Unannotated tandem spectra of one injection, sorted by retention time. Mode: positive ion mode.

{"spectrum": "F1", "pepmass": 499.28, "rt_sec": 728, "mz_values": [371.266, 391.201, 401.273, 409.262, 410.385, 419.321, 437.350, 439.155, 444.879, 453.164, 455.260, 456.316, 463.112, 464.126, 469.231, 481.161, 482.208, 489.781], "intensity_values": [5, 4, 4, 8, 4, 4, 8, 6, 6, 16, 49, 15, 21, 8, 5, 100, 35, 7]}

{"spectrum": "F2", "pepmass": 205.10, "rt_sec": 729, "mz_values": [109.051, 121.081, 127.118, 130.992, 135.063, 144.999, 146.028, 146.859, 148.937, 159.130, 161.095, 163.139, 164.126, 175.946, 177.094, 186.995, 188.006, 190.011], "intensity_values": [3, 5, 4, 4, 5, 6, 3, 3, 11, 19, 13, 32, 4, 4, 31, 100, 8, 4]}

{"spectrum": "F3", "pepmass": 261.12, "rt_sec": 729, "mz_values": [173.144, 187.090, 189.178, 201.171, 202.153, 204.013, 205.081, 215.088, 216.206, 217.021, 217.958, 219.016, 229.028, 229.951, 233.018, 242.151, 243.065, 244.116], "intensity_values": [4, 4, 4, 9, 3, 4, 5, 12, 7, 5, 4, 23, 9, 4, 9, 5, 89, 100]}

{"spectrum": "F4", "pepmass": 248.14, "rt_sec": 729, "mz_values": [152.014, 174.172, 178.080, 180.086, 186.184, 187.135, 188.170, 189.137, 190.081, 201.126, 202.120, 203.120, 204.079, 204.960, 206.149, 220.043, 230.074, 230.991], "intensity_values": [4, 4, 21, 52, 33, 100, 46, 5, 3, 5, 13, 5, 16, 7, 9, 22, 97, 12]}

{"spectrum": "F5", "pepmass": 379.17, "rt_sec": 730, "mz_values": [275.252, 287.272, 297.033, 301.105, 315.112, 317.108, 319.150, 325.167, 333.104, 334.007, 335.197, 343.164, 347.126, 351.135, 360.213, 361.015, 362.064, 370.112], "intensity_values": [3, 3, 3, 4, 5, 5, 6, 3, 13, 7, 4, 13, 4, 4, 8, 100, 19, 4]}

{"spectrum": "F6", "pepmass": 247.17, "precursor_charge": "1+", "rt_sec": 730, "mz_values": [186.042, 187.114, 201.133, 203.089, 205.118, 218.976, 229.029, 230.133], "intensity_values": [32, 100, 5, 2, 3, 4, 20, 2]}

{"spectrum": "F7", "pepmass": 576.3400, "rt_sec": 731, "mz_values": [215.126, 448.135, 513.042, 514.245, 515.092, 523.119, 531.045, 532.354, 533.309, 540.084, 541.281, 544.186, 546.360, 557.298, 558.129, 559.081, 567.100, 567.723], "intensity_values": [20, 4, 8, 10, 8, 5, 9, 13, 8, 21, 10, 4, 5, 15, 100, 51, 17, 13]}

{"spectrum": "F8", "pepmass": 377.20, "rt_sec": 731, "mz_values": [257.147, 258.282, 285.252, 303.169, 313.044, 315.145, 317.101, 330.364, 331.151, 332.148, 333.116, 341.110, 345.188, 346.962, 349.189, 358.056, 359.010, 360.096], "intensity_values": [21, 4, 3, 3, 6, 9, 8, 3, 16, 7, 4, 13, 6, 6, 5, 12, 100, 13]}

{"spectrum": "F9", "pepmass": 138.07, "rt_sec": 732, "mz_values": [81.040, 82.941, 92.120, 95.933, 96.958, 98.128, 108.121, 110.019, 111.059, 119.906, 120.930], "intensity_values": [3, 4, 3, 100, 67, 4, 3, 46, 5, 64, 9]}

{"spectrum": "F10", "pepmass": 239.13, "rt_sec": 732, "mz_values": [132.916, 137.067, 160.940, 164.966, 175.226, 177.052, 178.962, 180.017, 180.941, 183.011, 193.169, 195.053, 197.028, 203.072, 207.011, 210.990, 220.999, 221.905], "intensity_values": [5, 3, 3, 2, 3, 5, 10, 2, 4, 2, 7, 4, 7, 6, 3, 11, 100, 3]}

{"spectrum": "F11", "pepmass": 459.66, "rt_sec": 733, "mz_values": [314.335, 385.091, 388.402, 397.073, 398.191, 399.239, 413.049, 414.069, 415.016, 416.226, 423.224, 424.124, 430.121, 432.461, 441.119, 442.141, 443.145, 450.524], "intensity_values": [7, 6, 6, 10, 9, 7, 12, 14, 16, 9, 15, 13, 5, 5, 100, 75, 9, 6]}

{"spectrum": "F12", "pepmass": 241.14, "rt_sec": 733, "mz_values": [106.881, 139.091, 163.010, 165.061, 177.053, 181.088, 183.087, 195.070, 199.042, 205.111, 208.966, 213.055, 223.038, 224.182], "intensity_values": [2, 2, 3, 3, 4, 11, 3, 5, 3, 17, 3, 6, 100, 4]}

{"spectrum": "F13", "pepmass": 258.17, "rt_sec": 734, "mz_values": [137.860, 156.958, 195.982, 198.193, 212.038, 213.002, 214.073, 215.031, 216.121, 216.958, 222.017, 229.196, 230.105, 231.022, 237.062, 239.126, 240.017, 241.020], "intensity_values": [5, 4, 3, 9, 42, 13, 19, 6, 13, 6, 8, 3, 39, 5, 8, 4, 100, 98]}

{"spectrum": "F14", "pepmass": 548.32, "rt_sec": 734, "mz_values": [363.099, 476.125, 484.133, 486.072, 488.269, 502.171, 503.292, 504.212, 505.206, 507.099, 512.271, 513.028, 517.978, 529.231, 530.174, 531.043, 538.652, 539.434], "intensity_values": [5, 7, 4, 5, 5, 8, 6, 20, 9, 5, 27, 10, 5, 5, 100, 56, 8, 6]}

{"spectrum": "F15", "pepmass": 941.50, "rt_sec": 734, "mz_values": [285.150, 622.076, 671.445, 691.422, 784.212, 791.144, 794.102, 795.223, 808.106, 820.682, 860.928, 868.516, 879.204, 897.297, 905.037, 922.272, 923.128, 923.721], "intensity_values": [4, 6, 13, 6, 6, 5, 12, 4, 6, 4, 5, 5, 8, 9, 16, 4, 100, 14]}

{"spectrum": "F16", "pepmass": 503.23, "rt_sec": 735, "mz_values": [423.172, 429.114, 439.444, 441.067, 449.186, 457.094, 459.070, 466.967, 468.069, 470.995, 473.181, 475.139, 484.227, 485.109, 486.143, 493.841, 494.385, 494.994], "intensity_values": [4, 4, 4, 8, 7, 10, 10, 10, 7, 6, 6, 5, 6, 100, 28, 16, 5, 8]}

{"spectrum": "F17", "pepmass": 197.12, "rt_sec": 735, "mz_values": [82.941, 107.091, 109.070, 110.986, 125.029, 127.013, 135.014, 136.974, 138.963, 141.066, 150.941, 153.001, 154.992, 161.148, 169.053, 178.037, 179.025, 180.051], "intensity_values": [6, 4, 7, 12, 8, 7, 4, 7, 7, 2, 5, 4, 100, 8, 13, 3, 58, 4]}

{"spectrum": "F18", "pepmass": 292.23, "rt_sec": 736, "mz_values": [221.939, 231.082, 232.086, 232.983, 246.083, 247.076, 248.151, 250.076, 250.966, 256.171, 257.305, 260.144, 262.145, 264.187, 274.068, 275.002], "intensity_values": [2, 4, 7, 2, 15, 10, 7, 3, 4, 3, 2, 4, 2, 10, 100, 15]}

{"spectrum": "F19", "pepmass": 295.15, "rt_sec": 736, "mz_values": [203.194, 210.981, 215.050, 231.002, 235.090, 237.088, 247.218, 249.048, 250.101, 251.050, 252.115, 253.188, 259.103, 267.023, 267.796, 276.234, 277.057, 278.014], "intensity_values": [3, 3, 3, 10, 7, 3, 3, 17, 5, 8, 3, 4, 13, 10, 3, 7, 100, 7]}

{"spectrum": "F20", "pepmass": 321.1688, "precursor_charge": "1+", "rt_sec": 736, "mz_values": [180.166, 218.129, 247.256, 257.135, 258.217, 259.183, 261.156, 267.204, 273.010, 275.071, 276.207, 277.027, 285.151, 289.040, 291.110, 302.319, 303.124, 304.066], "intensity_values": [4, 13, 3, 10, 2, 5, 6, 3, 2, 15, 4, 7, 16, 6, 3, 3, 100, 8]}

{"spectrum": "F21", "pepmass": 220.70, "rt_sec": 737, "mz_values": [136.991, 147.141, 161.012, 164.111, 164.968, 173.956, 175.055, 176.057, 177.063, 177.946, 179.061, 190.928, 192.023, 193.113, 202.062, 203.039, 204.108, 205.250], "intensity_values": [5, 6, 15, 7, 11, 11, 29, 6, 13, 24, 19, 6, 24, 33, 73, 100, 7, 5]}

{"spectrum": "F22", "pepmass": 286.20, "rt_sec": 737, "mz_values": [198.166, 200.215, 223.978, 225.106, 226.252, 227.066, 227.964, 240.154, 241.037, 242.118, 243.096, 250.050, 251.056, 256.080, 258.011, 268.050, 269.025, 271.111], "intensity_values": [5, 6, 7, 10, 10, 8, 5, 11, 69, 15, 15, 5, 9, 6, 12, 100, 68, 5]}

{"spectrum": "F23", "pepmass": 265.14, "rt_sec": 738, "mz_values": [138.094, 192.872, 200.995, 203.040, 205.102, 207.067, 209.030, 219.072, 219.935, 220.996, 223.084, 229.173, 232.926, 234.902, 237.050, 247.059, 248.130], "intensity_values": [2, 3, 3, 2, 11, 5, 3, 17, 4, 3, 5, 8, 3, 2, 12, 100, 6]}

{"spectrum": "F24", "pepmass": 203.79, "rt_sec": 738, "mz_values": [125.931, 137.948, 143.827, 144.989, 147.154, 148.074, 157.002, 158.154, 159.007, 161.027, 162.100, 167.888, 174.951, 176.049, 177.085, 184.953, 185.999, 187.072], "intensity_values": [36, 5, 7, 6, 6, 4, 4, 6, 25, 19, 8, 27, 24, 22, 5, 43, 100, 4]}

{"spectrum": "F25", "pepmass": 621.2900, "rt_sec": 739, "mz_values": [299.267, 301.240, 361.084, 493.174, 494.293, 495.159, 500.329, 559.337, 567.382, 577.184, 585.166, 586.027, 598.153, 602.253, 603.135, 604.020, 611.713, 612.400], "intensity_values": [10, 6, 3, 5, 3, 3, 12, 9, 7, 15, 13, 6, 5, 10, 100, 21, 6, 5]}

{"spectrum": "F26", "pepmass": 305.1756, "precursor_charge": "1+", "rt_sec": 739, "mz_values": [213.253, 217.026, 227.069, 231.046, 241.091, 243.077, 245.082, 249.250, 251.265, 259.066, 260.046, 261.142, 263.126, 269.114, 273.219, 277.114, 287.055, 288.069], "intensity_values": [3, 4, 5, 4, 6, 7, 7, 5, 3, 18, 5, 10, 3, 17, 5, 8, 100, 10]}

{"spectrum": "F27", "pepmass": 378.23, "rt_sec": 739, "mz_values": [314.265, 316.226, 317.236, 318.235, 332.080, 333.056, 334.103, 335.142, 341.248, 342.266, 343.116, 349.210, 350.095, 351.168, 356.353, 359.215, 360.161, 361.110], "intensity_values": [4, 5, 5, 5, 17, 16, 11, 4, 4, 15, 6, 5, 9, 4, 4, 19, 100, 71]}

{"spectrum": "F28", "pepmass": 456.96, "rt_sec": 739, "mz_values": [328.223, 393.121, 393.902, 395.164, 396.105, 409.887, 411.038, 412.079, 413.042, 420.292, 421.093, 424.085, 425.452, 428.295, 438.117, 439.121, 440.070, 448.081], "intensity_values": [5, 6, 4, 4, 5, 4, 9, 11, 17, 6, 25, 4, 3, 4, 61, 100, 11, 5]}

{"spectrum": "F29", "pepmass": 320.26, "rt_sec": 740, "mz_values": [111.931, 180.077, 274.104, 284.271, 302.170, 303.110], "intensity_values": [2, 100, 4, 2, 20, 4]}

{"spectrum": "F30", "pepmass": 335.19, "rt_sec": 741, "mz_values": [253.178, 255.168, 261.082, 271.089, 273.160, 274.287, 275.005, 276.007, 277.032, 289.069, 290.997, 292.151, 299.150, 303.076, 305.116, 307.192, 317.128, 318.103], "intensity_values": [3, 3, 3, 12, 5, 3, 5, 4, 3, 17, 5, 3, 16, 3, 3, 7, 100, 17]}

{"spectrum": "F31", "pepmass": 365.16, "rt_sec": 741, "mz_values": [286.084, 293.137, 301.150, 303.246, 303.985, 305.041, 311.302, 319.040, 320.328, 321.202, 329.079, 330.319, 334.310, 335.214, 337.169, 346.202, 347.066, 348.038], "intensity_values": [3, 3, 4, 3, 4, 6, 3, 16, 9, 5, 18, 3, 3, 3, 5, 16, 100, 13]}

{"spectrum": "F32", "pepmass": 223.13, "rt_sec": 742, "mz_values": [134.910, 149.052, 153.032, 159.207, 160.988, 163.037, 164.941, 166.862, 176.992, 178.933, 180.129, 180.982, 181.943, 187.080, 195.127, 204.087, 205.088, 206.139], "intensity_values": [4, 4, 3, 4, 3, 15, 12, 3, 22, 5, 5, 23, 3, 5, 10, 5, 100, 6]}

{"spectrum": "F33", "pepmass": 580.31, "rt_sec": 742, "mz_values": [437.174, 487.335, 507.324, 518.236, 520.163, 526.094, 534.323, 535.354, 537.323, 543.759, 544.263, 545.184, 549.848, 558.068, 561.385, 562.149, 563.187, 570.825], "intensity_values": [5, 5, 5, 6, 6, 9, 6, 11, 8, 5, 21, 11, 5, 6, 19, 100, 45, 6]}

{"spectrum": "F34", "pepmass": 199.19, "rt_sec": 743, "mz_values": [71.977, 81.019, 97.134, 97.998, 99.015, 100.040, 111.070, 111.929, 121.942, 143.142, 153.025, 155.085, 157.888, 163.183, 166.943, 170.924, 180.970, 182.159], "intensity_values": [5, 6, 6, 8, 5, 5, 9, 6, 10, 7, 9, 6, 23, 7, 5, 14, 100, 8]}

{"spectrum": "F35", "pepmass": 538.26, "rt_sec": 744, "mz_values": [406.105, 444.923, 475.087, 476.239, 477.007, 484.223, 485.197, 492.265, 494.270, 501.441, 502.206, 503.119, 508.228, 519.271, 520.142, 521.029, 522.349, 529.255], "intensity_values": [5, 5, 5, 7, 5, 7, 7, 9, 11, 5, 20, 29, 7, 19, 100, 47, 6, 8]}

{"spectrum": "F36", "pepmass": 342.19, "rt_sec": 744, "mz_values": [252.210, 278.187, 279.179, 282.217, 282.909, 285.072, 296.098, 297.044, 298.000, 300.010, 306.050, 307.016, 311.129, 314.127, 320.058, 324.101, 325.190, 332.913], "intensity_values": [3, 4, 9, 7, 5, 3, 20, 17, 21, 3, 8, 10, 3, 7, 3, 100, 52, 5]}

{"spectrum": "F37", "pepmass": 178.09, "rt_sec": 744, "mz_values": [84.074, 87.945, 104.926, 107.048, 107.891, 110.145, 113.985, 117.130, 121.090, 132.072, 134.039, 135.989, 146.138, 149.002, 150.024, 157.981, 160.076, 162.981], "intensity_values": [6, 86, 6, 9, 4, 8, 6, 21, 4, 14, 13, 48, 5, 6, 95, 27, 99, 100]}

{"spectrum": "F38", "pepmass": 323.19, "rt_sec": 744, "mz_values": [219.139, 222.919, 243.182, 247.026, 249.070, 259.168, 261.027, 263.045, 277.057, 277.995, 279.102, 280.178, 281.256, 286.998, 291.142, 295.095, 305.068, 306.152], "intensity_values": [3, 3, 2, 4, 2, 7, 6, 3, 14, 4, 9, 4, 4, 16, 4, 8, 100, 9]}

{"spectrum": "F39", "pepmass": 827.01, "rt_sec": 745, "mz_values": [445.355, 710.723, 734.259, 746.287, 747.291, 764.372, 765.335, 782.296, 783.583, 790.310, 791.174, 796.319, 804.148, 808.384, 808.985, 809.490, 811.324, 817.939], "intensity_values": [13, 7, 7, 9, 9, 7, 10, 15, 23, 26, 8, 8, 8, 100, 65, 17, 9, 20]}

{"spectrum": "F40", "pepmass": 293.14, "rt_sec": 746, "mz_values": [188.988, 215.079, 219.141, 223.096, 229.039, 231.093, 233.009, 239.113, 247.081, 248.112, 249.079, 251.053, 257.176, 265.071, 265.987, 274.189, 275.044, 276.039], "intensity_values": [3, 3, 4, 4, 5, 4, 6, 3, 18, 4, 8, 5, 17, 4, 4, 8, 100, 6]}

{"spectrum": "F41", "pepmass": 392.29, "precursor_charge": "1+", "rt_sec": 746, "mz_values": [149.016, 149.995, 280.072, 306.376, 328.204, 330.209, 332.120, 346.082, 347.054, 348.064, 349.142, 356.132, 357.228, 360.226, 364.213, 374.124, 374.995, 383.130], "intensity_values": [3, 4, 3, 3, 3, 4, 3, 14, 9, 6, 3, 22, 8, 4, 4, 100, 24, 3]}

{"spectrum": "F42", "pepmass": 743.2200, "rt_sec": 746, "mz_values": [556.421, 616.300, 668.393, 680.331, 681.581, 697.358, 698.186, 699.123, 703.057, 706.522, 707.224, 708.031, 710.163, 711.467, 713.127, 724.467, 725.217, 726.046], "intensity_values": [5, 5, 8, 8, 6, 5, 8, 32, 10, 13, 14, 6, 5, 6, 6, 20, 100, 12]}

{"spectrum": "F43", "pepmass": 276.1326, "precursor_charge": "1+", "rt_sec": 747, "mz_values": [178.225, 186.035, 197.996, 201.002, 205.131, 215.150, 216.183, 217.949, 220.241, 230.093, 231.086, 232.021, 233.194, 234.102, 246.204, 248.038, 258.115, 259.029], "intensity_values": [3, 3, 3, 3, 3, 3, 8, 2, 4, 24, 7, 7, 4, 7, 15, 13, 100, 10]}

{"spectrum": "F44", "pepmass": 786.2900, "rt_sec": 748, "mz_values": [681.313, 723.625, 724.589, 731.193, 732.225, 733.453, 742.272, 743.427, 746.973, 750.257, 754.455, 755.378, 756.332, 759.708, 762.192, 767.322, 768.143, 769.192], "intensity_values": [4, 4, 9, 4, 4, 6, 14, 4, 4, 17, 6, 4, 6, 6, 4, 18, 100, 14]}

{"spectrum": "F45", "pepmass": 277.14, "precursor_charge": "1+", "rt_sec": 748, "mz_values": [165.123, 185.018, 189.101, 203.040, 213.081, 215.170, 217.038, 221.133, 230.980, 231.982, 233.071, 235.036, 240.962, 247.146, 248.069, 249.035, 259.068, 260.078], "intensity_values": [3, 3, 3, 5, 3, 5, 13, 3, 19, 5, 6, 17, 12, 4, 3, 10, 100, 7]}

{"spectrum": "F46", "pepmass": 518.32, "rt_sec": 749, "mz_values": [229.968, 390.012, 444.200, 454.333, 465.174, 472.046, 473.250, 474.095, 482.146, 482.969, 487.750, 491.452, 499.279, 500.236, 501.112, 508.849, 509.656, 510.335], "intensity_values": [5, 4, 6, 7, 5, 8, 8, 16, 15, 16, 7, 5, 5, 100, 42, 12, 62, 7]}

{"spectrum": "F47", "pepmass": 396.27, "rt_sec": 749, "mz_values": [233.150, 260.165, 268.243, 288.234, 306.336, 322.995, 324.227, 333.099, 334.221, 350.221, 351.120, 352.231, 354.351, 360.256, 361.131, 368.127, 378.036, 378.984], "intensity_values": [5, 6, 6, 5, 33, 5, 49, 6, 5, 42, 17, 10, 6, 21, 18, 7, 100, 61]}

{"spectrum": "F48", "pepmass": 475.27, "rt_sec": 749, "mz_values": [343.039, 395.268, 411.033, 414.143, 415.232, 421.348, 428.950, 430.260, 431.280, 439.064, 439.818, 443.120, 455.743, 456.305, 457.109, 458.079, 465.840, 466.519], "intensity_values": [5, 5, 8, 6, 4, 8, 15, 6, 13, 20, 8, 4, 4, 28, 100, 29, 8, 4]}

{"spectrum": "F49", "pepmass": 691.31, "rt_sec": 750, "mz_values": [384.143, 440.431, 609.439, 610.371, 612.095, 629.027, 637.222, 638.229, 640.938, 647.203, 655.167, 656.499, 658.342, 659.146, 672.264, 673.131, 674.022, 682.288], "intensity_values": [5, 5, 4, 7, 6, 9, 8, 7, 8, 27, 18, 5, 6, 15, 17, 100, 16, 8]}

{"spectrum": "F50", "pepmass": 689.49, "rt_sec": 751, "mz_values": [555.503, 609.531, 623.707, 627.171, 628.278, 636.889, 643.179, 645.325, 646.230, 648.473, 652.681, 653.288, 653.903, 657.246, 659.078, 671.095, 672.048, 673.841], "intensity_values": [6, 9, 6, 13, 10, 7, 9, 28, 9, 9, 6, 17, 9, 14, 6, 100, 40, 10]}

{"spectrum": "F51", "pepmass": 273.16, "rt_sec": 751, "mz_values": [170.107, 188.980, 199.198, 202.021, 204.998, 209.235, 210.983, 213.055, 214.100, 219.025, 227.118, 228.117, 229.111, 230.172, 231.092, 245.169, 254.994, 256.087], "intensity_values": [4, 3, 4, 5, 87, 4, 40, 11, 3, 4, 16, 5, 5, 3, 6, 12, 100, 9]}

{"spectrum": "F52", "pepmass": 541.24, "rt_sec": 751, "mz_values": [462.871, 477.254, 479.235, 487.099, 495.281, 496.181, 496.760, 497.342, 504.372, 505.234, 506.235, 509.180, 522.267, 523.070, 524.191, 526.402, 531.675, 532.473], "intensity_values": [5, 7, 6, 8, 6, 6, 5, 13, 7, 30, 10, 6, 33, 100, 27, 5, 12, 6]}

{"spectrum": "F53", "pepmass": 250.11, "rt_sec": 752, "mz_values": [165.116, 191.094, 193.112, 204.083, 205.191, 206.025, 207.030, 208.008, 214.070, 220.035, 222.034, 231.086, 232.011, 233.056], "intensity_values": [15, 3, 3, 9, 3, 7, 3, 5, 2, 5, 100, 3, 57, 7]}

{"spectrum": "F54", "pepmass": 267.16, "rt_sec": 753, "mz_values": [153.043, 191.111, 193.153, 205.234, 207.166, 210.942, 221.059, 221.995, 223.204, 225.046, 226.127, 231.000, 239.202, 249.048, 250.035], "intensity_values": [5, 2, 3, 3, 6, 3, 17, 2, 4, 5, 3, 11, 9, 100, 4]}

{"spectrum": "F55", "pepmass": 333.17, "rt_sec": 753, "mz_values": [241.221, 243.805, 245.024, 255.051, 259.118, 269.089, 271.171, 273.070, 287.061, 288.117, 289.126, 291.257, 297.125, 301.160, 303.128, 305.256, 315.055, 316.062], "intensity_values": [3, 3, 3, 2, 3, 5, 5, 6, 18, 3, 6, 2, 6, 3, 2, 5, 100, 7]}

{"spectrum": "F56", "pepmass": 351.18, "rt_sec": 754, "mz_values": [263.065, 272.954, 279.236, 287.149, 289.204, 290.114, 291.078, 297.189, 305.106, 306.053, 307.091, 314.287, 315.065, 319.111, 323.083, 332.267, 333.091, 334.095], "intensity_values": [3, 3, 2, 6, 3, 3, 6, 5, 18, 4, 5, 4, 18, 5, 6, 13, 100, 10]}

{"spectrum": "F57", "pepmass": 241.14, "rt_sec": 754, "mz_values": [137.126, 163.061, 164.943, 176.977, 180.946, 182.983, 194.970, 197.204, 199.199, 205.081, 213.011, 223.015, 224.075], "intensity_values": [2, 3, 5, 3, 12, 3, 6, 3, 5, 19, 7, 100, 3]}

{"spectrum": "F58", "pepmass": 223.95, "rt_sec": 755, "mz_values": [120.844, 135.097, 154.046, 163.007, 164.086, 164.901, 177.026, 178.066, 179.128, 181.036, 182.037, 182.810, 192.084, 195.182, 196.036, 205.036, 206.013, 206.938], "intensity_values": [5, 5, 5, 20, 7, 20, 23, 14, 7, 16, 7, 8, 5, 11, 13, 100, 72, 12]}

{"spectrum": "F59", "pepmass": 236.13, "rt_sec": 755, "mz_values": [96.917, 134.131, 139.879, 148.059, 162.039, 172.044, 176.002, 176.982, 180.015, 190.135, 191.114, 192.143, 194.078, 208.041, 218.056, 218.959], "intensity_values": [7, 6, 4, 3, 31, 3, 6, 3, 4, 41, 4, 25, 3, 7, 100, 4]}

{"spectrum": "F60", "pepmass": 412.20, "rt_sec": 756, "mz_values": [249.018, 326.254, 350.265, 352.169, 353.052, 366.061, 367.032, 367.913, 368.427, 369.281, 371.067, 376.116, 377.005, 380.234, 381.259, 384.230, 394.084, 395.005], "intensity_values": [5, 4, 8, 6, 4, 10, 12, 8, 3, 4, 5, 12, 15, 4, 4, 6, 100, 56]}

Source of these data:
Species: Spheciospongia vesparium
Instrument: 7T LTQ FT Ultra, Thermo Fisher Scientific
Study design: Dissolved organic matter in reef seawater was profiled to test how sponge metabolism changes its composition. Seawater entering (inhalant) and exiting (exhalent) two Caribbean sponge species was compared with off reef seawater.
Setting: near-shore hard bottom reef
Method: reverse phase LC, positive ESI, FT-ICR
Treatment: inhalant reef water
Material: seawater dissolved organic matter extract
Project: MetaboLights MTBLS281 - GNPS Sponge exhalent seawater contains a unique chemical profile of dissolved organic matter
